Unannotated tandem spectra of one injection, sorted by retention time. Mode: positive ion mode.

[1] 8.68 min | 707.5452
(110.0322 9)
(151.0346 4)
(155.0752 6)
(167.0484 5)
(168.8901 5)
(191.1039 4)
(191.1342 5)
(195.1560 5)
(202.0953 5)
(205.0914 5)
(208.1123 5)
(226.1180 4)
(226.9517 4)
(227.0347 4)
(235.1300 71)
(236.1374 8)
(254.1381 4)
(260.1092 4)
(274.1642 4)
(282.0034 5)
(347.2634 4)
(355.2373 5)
(361.2230 4)
(363.2761 5)
(364.2479 5)
(365.2644 100)
(366.2677 22)
(367.2702 9)
(369.0765 4)
(369.2485 5)
(376.2304 4)
(385.2295 5)
(417.2476 4)
(620.8044 4)
(648.7992 5)
(705.4464 4)

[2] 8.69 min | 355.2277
(95.0818 2)
(99.0604 2)
(100.0812 3)
(102.0440 2)
(111.1199 3)
(135.0564 2)
(135.1258 2)
(136.1155 2)
(143.0875 2)
(155.0877 2)
(158.9935 2)
(159.1140 2)
(165.1248 3)
(175.1550 2)
(193.1455 3)
(195.1422 2)
(201.1741 2)
(211.0110 2)
(257.1104 2)
(259.1249 2)
(259.1793 3)
(279.2330 3)
(289.2049 2)
(290.1263 2)
(295.2841 6)
(296.2919 2)
(307.0627 2)
(309.3058 2)
(311.2345 3)
(314.2978 3)
(314.3351 2)
(316.1962 2)
(331.2977 9)
(338.3238 2)
(353.3181 2)
(355.2279 100)

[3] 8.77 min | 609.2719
(111.1303 7)
(117.0656 7)
(169.0817 8)
(186.0832 7)
(223.1084 7)
(223.1441 6)
(251.1992 7)
(299.1038 7)
(312.2425 7)
(357.2021 7)
(409.1001 8)
(430.7677 7)
(434.2737 8)
(439.2817 8)
(458.6843 9)
(466.3074 8)
(473.2575 7)
(485.2287 8)
(494.2611 7)
(495.2997 7)
(500.2197 7)
(509.1980 9)
(516.2352 9)
(517.2192 9)
(521.2574 12)
(543.2162 7)
(549.2643 7)
(559.2356 9)
(570.4971 8)
(591.2574 7)
(605.4263 7)
(606.3845 12)
(606.9036 12)
(607.2398 9)
(607.3566 7)
(609.2698 100)

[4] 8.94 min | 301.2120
(105.0801 4)
(127.1496 4)
(128.0602 4)
(131.0860 9)
(139.1088 5)
(145.0986 9)
(152.1548 4)
(171.1404 4)
(172.0868 4)
(173.1301 4)
(201.0981 4)
(215.1821 5)
(216.1800 5)
(229.1976 5)
(239.1738 4)
(239.2379 13)
(240.2409 6)
(246.1495 4)
(257.1855 4)
(257.2476 13)
(258.2518 34)
(259.2467 3)
(261.1442 4)
(271.1739 4)
(273.1505 4)
(275.2634 3)
(276.2650 5)
(277.2679 4)
(279.2532 4)
(283.1783 4)
(299.3102 7)
(301.2125 100)

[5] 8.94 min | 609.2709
(183.1349 4)
(239.0230 2)
(269.2338 3)
(278.2464 3)
(306.2543 4)
(331.6535 3)
(408.2394 3)
(415.2869 3)
(421.2474 3)
(435.2166 4)
(438.3399 3)
(449.2232 5)
(450.2367 7)
(463.2093 6)
(477.2256 7)
(478.2390 7)
(479.2303 4)
(492.2522 3)
(521.2248 4)
(531.2474 4)
(532.2320 6)
(533.2518 7)
(534.2563 4)
(535.2336 3)
(536.2374 6)
(538.7264 3)
(547.2238 3)
(548.2723 3)
(550.2555 41)
(551.2596 21)
(591.2642 3)
(606.9095 3)
(607.1596 3)
(607.2709 3)
(607.3926 4)
(609.2700 100)

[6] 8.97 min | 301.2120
(93.0704 6)
(101.0620 17)
(103.0721 6)
(104.0767 5)
(108.0842 9)
(121.1010 9)
(123.1156 6)
(130.0703 7)
(143.0829 6)
(145.1009 13)
(159.1367 6)
(169.1880 8)
(178.1523 6)
(179.0802 5)
(181.1588 8)
(187.1628 6)
(188.1689 6)
(216.9416 7)
(220.2166 6)
(229.1904 6)
(230.1707 6)
(238.2237 6)
(239.1792 6)
(239.2354 6)
(240.2410 14)
(257.1968 6)
(257.2468 23)
(258.2513 58)
(259.2487 11)
(262.0521 6)
(275.2557 8)
(276.2569 10)
(277.2745 7)
(301.2112 100)

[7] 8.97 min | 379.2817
(79.9725 10)
(110.0985 8)
(151.0741 7)
(156.0386 7)
(169.1958 8)
(192.0988 7)
(193.1181 13)
(201.0699 7)
(215.1074 8)
(221.1331 9)
(236.1718 13)
(237.1865 8)
(251.1585 7)
(253.1401 8)
(255.2185 9)
(259.1219 8)
(265.1772 13)
(266.1826 8)
(276.1555 7)
(277.1779 100)
(278.1786 37)
(291.1961 7)
(295.1934 17)
(296.1957 11)
(302.2101 7)
(306.2544 7)
(313.2063 8)
(319.2395 9)
(331.2156 12)
(334.6652 9)
(336.0575 8)
(355.1891 8)
(361.2672 23)
(362.2268 8)
(362.3366 8)
(379.2807 85)

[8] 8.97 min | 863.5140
(137.0670 8)
(175.0472 9)
(201.0377 8)
(243.0826 8)
(254.0846 7)
(301.0978 13)
(302.2119 8)
(329.1240 9)
(356.9956 8)
(363.1364 8)
(371.1679 9)
(373.1122 9)
(397.1485 7)
(405.2932 8)
(409.1400 11)
(453.3551 8)
(485.3414 8)
(497.3094 21)
(498.3187 10)
(566.2179 8)
(567.4404 8)
(569.3339 13)
(605.3809 8)
(625.3533 29)
(626.3505 13)
(665.3871 23)
(665.5917 8)
(666.3979 15)
(667.3835 12)
(705.4110 12)
(707.4384 8)
(719.4383 25)
(860.6891 9)
(861.3964 9)
(861.5471 12)
(863.5135 100)

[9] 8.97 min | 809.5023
(105.0700 6)
(222.2355 7)
(236.1514 6)
(244.1676 7)
(277.1763 8)
(290.1639 7)
(333.1922 6)
(335.1774 7)
(336.1878 9)
(351.1384 6)
(365.2597 6)
(368.2409 6)
(381.3365 6)
(453.3763 7)
(458.3184 7)
(514.3669 16)
(515.3813 8)
(552.4250 7)
(553.2561 13)
(565.4646 6)
(587.4764 6)
(607.5081 6)
(610.3714 6)
(615.4959 12)
(634.3674 6)
(647.4426 9)
(655.2191 7)
(663.5343 6)
(693.1786 6)
(762.3690 6)
(774.5955 6)
(789.5903 6)
(792.5878 7)
(806.4996 8)
(807.6050 19)
(809.4999 100)

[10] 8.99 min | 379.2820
(109.1024 5)
(138.0648 5)
(147.9417 5)
(149.0928 5)
(150.0994 5)
(156.1429 6)
(163.1079 5)
(180.0753 6)
(207.1357 10)
(217.1906 6)
(234.0578 5)
(236.1749 13)
(241.1414 5)
(248.1707 5)
(249.1860 6)
(249.2159 5)
(254.0368 5)
(277.1783 100)
(278.1815 34)
(279.1821 10)
(280.1717 5)
(295.1935 13)
(301.2086 23)
(313.2067 17)
(314.2116 5)
(322.1497 5)
(331.2109 29)
(332.2137 7)
(349.2400 6)
(358.1884 6)
(361.2708 16)
(362.2764 6)
(362.3249 5)
(376.2435 5)
(377.2413 8)
(379.2806 83)

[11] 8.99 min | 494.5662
(183.0602 9)
(226.9629 9)
(227.1459 8)
(239.0567 7)
(288.9241 7)
(295.2987 8)
(316.2400 7)
(327.2244 7)
(344.1763 10)
(369.2451 10)
(395.0804 7)
(400.3754 8)
(429.2572 6)
(431.3587 6)
(492.3530 6)
(494.5645 100)

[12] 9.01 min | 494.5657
(62.8889 4)
(109.0981 5)
(158.9606 4)
(176.1069 4)
(177.0988 4)
(226.9505 7)
(239.1824 4)
(242.2797 4)
(270.3125 3)
(271.1306 5)
(301.2033 4)
(352.2161 6)
(364.1451 4)
(364.6656 6)
(367.2355 5)
(379.2047 4)
(379.7320 4)
(380.3140 4)
(385.0914 4)
(431.1678 5)
(449.2104 4)
(476.3528 4)
(479.2677 4)
(479.3305 4)
(481.1824 4)
(491.3308 3)
(492.3908 4)
(492.5464 4)
(494.5659 100)

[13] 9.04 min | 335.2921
(109.0628 5)
(111.1142 5)
(121.0963 4)
(132.9941 5)
(156.0955 5)
(214.0777 5)
(230.9137 4)
(248.7194 6)
(249.1276 5)
(256.2460 5)
(259.1694 5)
(277.2143 5)
(279.2195 6)
(285.7281 6)
(294.2288 10)
(302.2475 5)
(303.2373 6)
(303.7337 6)
(313.2083 12)
(317.2174 5)
(321.3069 5)
(331.2173 3)
(332.2149 4)
(333.1666 5)
(333.2299 12)
(333.2805 4)
(335.2939 100)

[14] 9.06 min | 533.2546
(135.0495 5)
(182.0974 5)
(223.2125 6)
(236.1360 5)
(243.1452 5)
(263.1226 5)
(309.9117 5)
(407.2384 5)
(419.1911 8)
(433.1949 7)
(434.2467 8)
(435.2540 16)
(445.1998 5)
(447.2082 17)
(448.2610 6)
(461.2262 8)
(461.2737 19)
(462.2387 8)
(462.2726 12)
(474.2443 15)
(475.2429 8)
(477.2271 5)
(478.2383 7)
(490.2674 7)
(491.1933 5)
(493.1405 5)
(493.3350 5)
(505.2626 7)
(506.2253 16)
(507.2776 15)
(508.2775 8)
(515.2283 9)
(518.2337 16)
(520.2337 8)
(530.3794 5)
(533.2532 100)

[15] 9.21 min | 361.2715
(97.0286 7)
(109.1003 7)
(112.9886 8)
(149.1329 7)
(154.0756 7)
(158.9648 26)
(216.1154 14)
(217.0498 7)
(226.9500 29)
(237.1433 7)
(276.2274 6)
(279.1931 8)
(296.2194 7)
(300.9240 7)
(301.1864 9)
(301.8777 8)
(303.2278 7)
(319.2164 7)
(330.2230 7)
(341.3036 7)
(348.1421 7)
(358.3737 5)
(359.2317 12)
(359.3570 5)
(361.2685 100)

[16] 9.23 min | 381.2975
(104.9189 6)
(124.9707 7)
(128.0983 8)
(145.9465 7)
(156.9546 8)
(173.1272 9)
(175.1496 7)
(179.0350 9)
(179.0670 8)
(179.1416 7)
(185.0148 7)
(203.1719 7)
(225.1015 10)
(237.1738 7)
(238.1649 6)
(239.1518 9)
(249.1483 30)
(251.1202 7)
(271.2390 7)
(275.0976 7)
(277.1812 7)
(301.1448 8)
(301.2657 11)
(305.2828 10)
(312.7278 7)
(321.2556 7)
(326.3642 8)
(331.2109 17)
(332.1352 7)
(338.3484 7)
(341.2321 8)
(364.2707 8)
(368.2167 7)
(379.1585 7)
(379.2798 12)
(381.2975 100)

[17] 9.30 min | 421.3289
(93.0763 8)
(142.1631 7)
(149.0919 7)
(152.0764 6)
(165.1200 8)
(176.1180 7)
(177.1212 19)
(178.1275 7)
(195.1406 8)
(220.9351 6)
(226.9514 7)
(235.1329 10)
(236.1379 11)
(245.2357 6)
(250.1909 18)
(251.1524 8)
(251.1987 7)
(263.1596 6)
(291.1943 54)
(299.7105 7)
(305.2037 7)
(309.2060 7)
(313.2076 6)
(319.2299 11)
(337.2336 6)
(345.3447 7)
(352.6882 7)
(363.3169 7)
(371.1682 8)
(380.3587 12)
(391.3082 6)
(403.3203 21)
(404.3189 16)
(405.3296 6)
(419.3736 6)
(421.3308 100)

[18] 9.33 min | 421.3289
(109.1004 6)
(123.0802 6)
(131.0847 6)
(141.8428 7)
(142.9472 6)
(149.0893 7)
(176.1127 6)
(177.1176 6)
(179.1792 6)
(208.1433 8)
(209.1505 8)
(221.1472 15)
(225.1228 7)
(250.1919 18)
(263.1938 8)
(279.1897 13)
(279.2234 7)
(288.9156 6)
(291.1922 96)
(292.2595 8)
(293.1823 6)
(319.2216 23)
(354.1508 7)
(363.3451 8)
(375.2898 6)
(380.3457 6)
(386.3315 7)
(388.3214 6)
(391.3472 6)
(399.4046 6)
(403.3174 20)
(404.3249 7)
(405.3172 6)
(419.2412 6)
(419.3065 13)
(421.3284 100)

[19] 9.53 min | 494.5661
(171.0127 4)
(175.1102 5)
(197.0179 6)
(200.1198 4)
(220.9347 4)
(226.9536 12)
(235.1065 4)
(273.1405 6)
(288.9343 6)
(293.2059 5)
(298.1718 4)
(299.0798 5)
(322.2105 4)
(337.1746 6)
(337.8583 5)
(359.1496 8)
(368.3011 5)
(412.2624 5)
(413.7387 4)
(433.7845 7)
(447.7990 3)
(453.3124 5)
(454.7967 5)
(471.8121 5)
(482.3147 5)
(488.2512 4)
(490.8714 5)
(492.5397 5)
(494.5655 100)

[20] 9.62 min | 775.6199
(155.1051 8)
(159.1316 11)
(177.1176 9)
(226.9595 10)
(255.0499 9)
(271.2032 8)
(308.0540 10)
(315.1331 12)
(322.2712 11)
(337.2367 10)
(380.3141 13)
(408.1427 10)
(430.9107 12)
(439.3854 15)
(440.3887 10)
(455.3831 14)
(456.3817 9)
(481.6855 9)
(507.8568 8)
(511.4050 16)
(512.4122 12)
(526.4307 10)
(567.4381 22)
(567.9283 9)
(575.3947 12)
(591.3881 9)
(608.4541 9)
(641.4945 11)
(647.5019 15)
(657.3830 10)
(677.4172 8)
(687.5388 19)
(773.6055 72)
(773.6874 14)
(773.7556 10)
(775.6234 100)

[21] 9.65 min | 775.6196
(147.1198 7)
(214.1593 7)
(226.9518 7)
(245.1447 7)
(264.0853 7)
(268.1727 6)
(300.9065 7)
(301.1828 7)
(315.2035 7)
(338.9674 7)
(380.3181 23)
(388.2265 7)
(411.3290 7)
(430.9076 12)
(439.3865 31)
(440.3943 10)
(455.3792 11)
(455.4142 18)
(471.2066 8)
(511.4095 12)
(522.5943 8)
(567.4370 15)
(568.4325 9)
(571.2243 6)
(579.5025 7)
(595.3387 7)
(597.4774 7)
(608.4786 7)
(647.4860 13)
(687.5136 11)
(707.2573 7)
(708.9390 7)
(771.4695 9)
(772.4143 7)
(773.5999 83)
(775.6170 100)

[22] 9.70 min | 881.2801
(116.0544 9)
(172.1149 29)
(173.1141 4)
(174.1110 9)
(216.0775 4)
(226.9510 8)
(268.0251 7)
(270.0233 5)
(286.0329 12)
(288.0392 5)
(397.1667 4)
(446.2046 5)
(471.1055 100)
(472.1089 34)
(473.1011 95)
(474.1054 31)
(475.0998 21)
(522.5939 8)

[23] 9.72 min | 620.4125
(121.1075 22)
(207.1491 14)
(263.1260 31)
(340.3557 14)
(362.2684 15)
(371.1563 14)
(387.2788 16)
(417.7322 17)
(447.0586 14)
(465.2556 15)
(470.3135 15)
(473.0930 17)
(477.2189 15)
(487.0956 15)
(521.2228 15)
(535.5168 14)
(550.2588 10)
(563.2853 19)
(565.2568 20)
(573.3441 17)
(575.8679 20)
(589.1594 14)
(608.2441 17)
(609.4276 17)
(616.3363 13)
(617.4066 20)
(617.4683 12)
(618.4258 16)
(620.4096 100)

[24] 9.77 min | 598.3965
(188.1087 11)
(226.9472 12)
(227.9475 11)
(263.1032 11)
(266.2798 12)
(268.1766 10)
(277.1716 10)
(332.3387 10)
(354.1730 10)
(361.2914 9)
(391.3272 9)
(418.8839 12)
(470.3175 10)
(540.2239 13)
(587.4066 10)
(587.9000 9)
(588.4103 10)
(595.4506 8)
(595.9125 20)
(596.3275 19)
(596.4114 7)
(598.4006 100)

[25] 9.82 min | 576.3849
(142.9328 7)
(177.1082 6)
(185.8851 6)
(187.1001 7)
(221.1449 8)
(223.0699 6)
(226.9496 7)
(253.2856 6)
(269.1521 7)
(298.9629 7)
(314.2823 6)
(315.1898 6)
(333.1775 6)
(382.3047 6)
(412.2181 6)
(424.3152 8)
(438.4607 6)
(463.2870 8)
(514.0604 6)
(516.3328 5)
(523.3710 5)
(540.8257 6)
(565.9048 6)
(566.2081 8)
(573.4141 5)
(573.4517 15)
(573.9064 6)
(573.9397 5)
(574.2163 6)
(574.4113 7)
(574.4658 8)
(574.5693 6)
(574.6361 6)
(576.3839 100)

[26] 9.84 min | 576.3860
(121.0966 4)
(133.0862 5)
(226.9421 4)
(235.1219 4)
(244.1458 5)
(247.1498 6)
(269.1130 5)
(272.0957 4)
(368.8593 4)
(368.9892 4)
(380.8003 8)
(439.1454 3)
(442.8644 9)
(445.3307 5)
(449.3128 4)
(468.3430 4)
(474.4663 5)
(519.4401 4)
(533.2341 4)
(534.8484 4)
(556.4028 4)
(565.3915 6)
(565.8972 6)
(568.1660 4)
(573.4061 15)
(573.4481 5)
(573.9161 8)
(574.4067 5)
(576.3842 100)

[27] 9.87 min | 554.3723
(157.0973 8)
(158.9638 8)
(175.9545 8)
(184.8883 8)
(187.1059 10)
(191.0028 9)
(226.9575 8)
(270.3196 8)
(284.9029 8)
(289.1887 10)
(375.1901 12)
(416.2205 7)
(417.7491 9)
(420.9037 16)
(474.5537 8)
(499.2733 9)
(543.3798 9)
(544.3873 8)
(545.8929 8)
(549.5775 8)
(551.6265 6)
(552.5583 10)
(554.3721 100)

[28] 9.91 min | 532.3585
(187.0811 5)
(197.1326 3)
(226.9528 5)
(227.9506 5)
(232.1345 3)
(237.1159 4)
(254.1480 3)
(278.1866 3)
(284.2107 3)
(316.7996 3)
(329.2327 3)
(331.2042 4)
(345.2851 3)
(397.2396 3)
(402.2975 3)
(415.1246 4)
(465.2159 4)
(467.3829 3)
(489.3383 3)
(489.7919 3)
(497.3175 3)
(504.4489 4)
(512.3427 3)
(515.3203 3)
(521.3696 6)
(521.8741 3)
(526.6409 3)
(529.3804 5)
(529.5040 3)
(529.8772 5)
(530.3784 8)
(530.4983 3)
(532.3597 100)

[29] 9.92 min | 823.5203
(169.1025 8)
(171.1039 7)
(226.9481 8)
(287.1306 8)
(298.9079 7)
(310.1782 8)
(313.2650 7)
(349.1971 6)
(377.2200 8)
(390.2611 9)
(459.7560 6)
(492.2181 7)
(497.3129 11)
(498.3256 8)
(506.1893 9)
(549.3105 8)
(567.2795 13)
(568.2773 7)
(618.7331 7)
(620.4037 8)
(643.5032 7)
(686.1483 7)
(720.4863 7)
(764.5190 7)
(793.4256 8)
(819.5406 5)
(821.5104 7)
(823.5150 100)

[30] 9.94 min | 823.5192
(130.0747 3)
(231.1785 3)
(234.0669 3)
(277.1769 3)
(292.9876 3)
(306.8917 3)
(329.2433 5)
(330.2446 3)
(336.0680 3)
(342.3029 3)
(351.0223 3)
(352.9042 4)
(390.2686 3)
(393.2546 3)
(425.2337 3)
(466.2299 3)
(477.2095 3)
(485.9229 3)
(497.3126 7)
(498.3146 4)
(499.3279 3)
(556.8646 3)
(567.2794 9)
(568.2774 4)
(569.2507 3)
(649.9965 3)
(669.1951 3)
(670.1789 3)
(683.7364 3)
(685.1001 3)
(800.0370 3)
(820.5189 3)
(821.4882 3)
(821.5549 4)
(821.5992 3)
(823.5189 100)

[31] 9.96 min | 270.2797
(157.0595 4)
(158.9609 4)
(209.1302 4)
(252.2634 5)
(270.2788 100)

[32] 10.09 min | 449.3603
(102.0881 3)
(107.0518 3)
(121.0985 2)
(128.9602 3)
(166.1363 3)
(175.9591 5)
(176.1261 3)
(177.1244 10)
(206.1387 3)
(217.1580 3)
(221.1141 3)
(227.1066 2)
(235.1398 2)
(247.1931 3)
(259.2047 3)
(278.2203 10)
(279.2298 5)
(290.1836 4)
(303.2214 5)
(304.2245 4)
(307.2248 7)
(318.2185 5)
(319.2240 35)
(320.2286 9)
(352.8104 3)
(371.1632 3)
(373.7290 3)
(381.2971 3)
(393.3135 2)
(415.3409 3)
(419.2744 3)
(431.3490 19)
(432.3492 7)
(446.2752 3)
(447.2450 3)
(449.3589 100)

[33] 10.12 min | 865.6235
(226.9505 16)
(230.9890 8)
(252.8737 8)
(273.1332 7)
(310.1636 10)
(320.8642 11)
(325.2536 7)
(346.7909 7)
(355.1727 6)
(362.2748 8)
(411.1669 9)
(438.3385 7)
(453.3324 11)
(455.3397 6)
(465.2239 7)
(519.8286 7)
(525.0692 9)
(566.8839 17)
(569.2748 8)
(571.3995 7)
(599.2925 7)
(636.4623 7)
(706.4600 7)
(727.2958 5)
(728.7610 11)
(733.2819 8)
(799.5289 11)
(803.1741 7)
(819.3138 6)
(823.6371 8)
(862.5563 8)
(863.4626 7)
(865.6165 100)

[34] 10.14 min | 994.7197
(199.0621 12)
(220.1362 11)
(226.9501 21)
(255.0874 9)
(273.0905 15)
(277.1942 9)
(320.2586 15)
(336.2632 32)
(359.2281 11)
(360.2532 10)
(361.2497 11)
(430.9116 11)
(453.2648 9)
(456.2145 10)
(460.3773 9)
(464.3231 10)
(472.3738 13)
(474.3936 13)
(477.4088 10)
(514.2651 11)
(524.8370 11)
(555.3243 11)
(597.3649 10)
(626.4117 9)
(654.4736 12)
(680.4829 11)
(683.4606 9)
(747.6123 9)
(748.5009 10)
(780.5336 10)
(824.5591 15)
(863.6376 9)
(864.5692 9)
(870.7890 11)
(879.6298 12)
(994.7104 100)

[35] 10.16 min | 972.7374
(158.9583 32)
(226.9540 50)
(236.1997 100)
(254.2132 41)
(288.2685 76)
(304.2636 48)
(347.0960 57)
(362.9249 31)
(363.0876 33)
(467.3792 43)
(500.4079 31)
(518.4213 45)
(519.4226 42)
(522.5804 30)
(535.1600 46)
(536.4312 38)
(547.2428 45)
(570.4808 45)
(588.4933 42)
(589.5032 34)
(605.2479 34)
(606.5118 30)
(619.2507 39)
(625.3654 29)
(644.5576 31)
(659.3580 80)
(702.8552 29)
(726.5040 55)
(779.5671 29)
(801.4528 34)
(812.5840 60)
(813.5911 33)
(834.6537 32)
(868.6436 29)
(954.7198 55)
(955.7343 66)

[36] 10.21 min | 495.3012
(97.1149 1)
(135.0473 1)
(137.0833 1)
(156.9873 1)
(158.9620 1)
(168.0738 1)
(169.0430 1)
(177.1177 1)
(226.9506 2)
(242.2710 1)
(254.2845 1)
(258.8752 1)
(265.0213 1)
(294.9529 1)
(318.0833 1)
(330.1727 1)
(347.1961 1)
(353.1589 1)
(358.1472 1)
(359.1385 1)
(376.2504 1)
(381.3053 1)
(414.2832 1)
(426.7458 1)
(436.7662 1)
(456.9685 1)
(457.1174 1)
(471.8115 1)
(491.2422 1)
(492.5462 1)
(493.1409 1)
(493.3123 1)
(493.4352 1)
(493.5078 1)
(493.5591 1)
(495.2996 100)

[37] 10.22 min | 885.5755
(194.9756 6)
(226.9494 7)
(236.2433 4)
(237.1742 4)
(237.2232 5)
(270.9806 5)
(278.1534 4)
(301.1422 10)
(323.1259 4)
(344.1064 5)
(409.3823 5)
(410.3292 4)
(410.4717 9)
(411.3095 4)
(411.4739 6)
(413.2655 40)
(414.2764 21)
(422.8857 4)
(427.1036 4)
(454.4193 5)
(456.8645 5)
(473.1045 6)
(474.1021 5)
(493.4282 5)
(494.5650 27)
(495.2995 100)
(495.5671 11)
(496.3011 40)
(497.3038 10)
(562.3173 5)
(612.7436 5)
(623.9534 5)
(644.3012 5)
(650.2966 5)
(657.3196 5)
(878.7264 5)

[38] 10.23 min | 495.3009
(96.0861 1)
(158.9632 2)
(159.0665 1)
(171.0051 1)
(173.1146 1)
(174.0560 1)
(226.9522 3)
(231.0777 1)
(270.3131 1)
(271.3249 1)
(292.7362 1)
(294.9470 1)
(303.2111 1)
(323.1835 1)
(323.3159 1)
(379.0200 1)
(380.8334 1)
(394.2389 1)
(395.9915 1)
(401.8389 1)
(414.2626 1)
(425.2263 1)
(453.1902 1)
(453.3338 1)
(453.7759 1)
(454.3539 1)
(454.7974 1)
(456.7264 1)
(466.2567 1)
(467.9601 1)
(479.8315 1)
(481.3674 1)
(487.8254 1)
(492.5493 2)
(493.7824 1)
(495.3008 100)

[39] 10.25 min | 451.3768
(139.0127 8)
(180.9929 10)
(201.1999 9)
(229.2358 7)
(285.1177 9)
(320.2348 9)
(335.8206 7)
(381.2820 5)
(381.2976 5)
(413.2652 19)
(413.3346 9)
(449.3386 6)
(449.4229 9)
(451.3791 100)

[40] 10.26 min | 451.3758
(137.1324 2)
(197.1163 2)
(200.9600 3)
(207.0633 2)
(227.9569 3)
(228.2304 2)
(255.2028 4)
(285.2958 2)
(314.8864 3)
(319.2099 5)
(337.8442 3)
(342.9557 2)
(364.2754 3)
(369.2190 3)
(381.3035 3)
(382.2857 2)
(410.3457 2)
(413.2606 9)
(414.2722 2)
(433.3915 3)
(440.3010 2)
(449.3690 4)
(451.3769 100)

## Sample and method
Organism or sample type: Cyanobacteria
MS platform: maXis
Study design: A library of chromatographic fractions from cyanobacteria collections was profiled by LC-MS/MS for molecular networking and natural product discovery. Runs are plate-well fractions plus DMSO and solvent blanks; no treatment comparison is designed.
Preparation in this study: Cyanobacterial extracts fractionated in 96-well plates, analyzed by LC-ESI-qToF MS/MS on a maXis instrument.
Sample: method: LC-ESI-qToF MS/MS, maXis
Data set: Cyanobacteria
Repository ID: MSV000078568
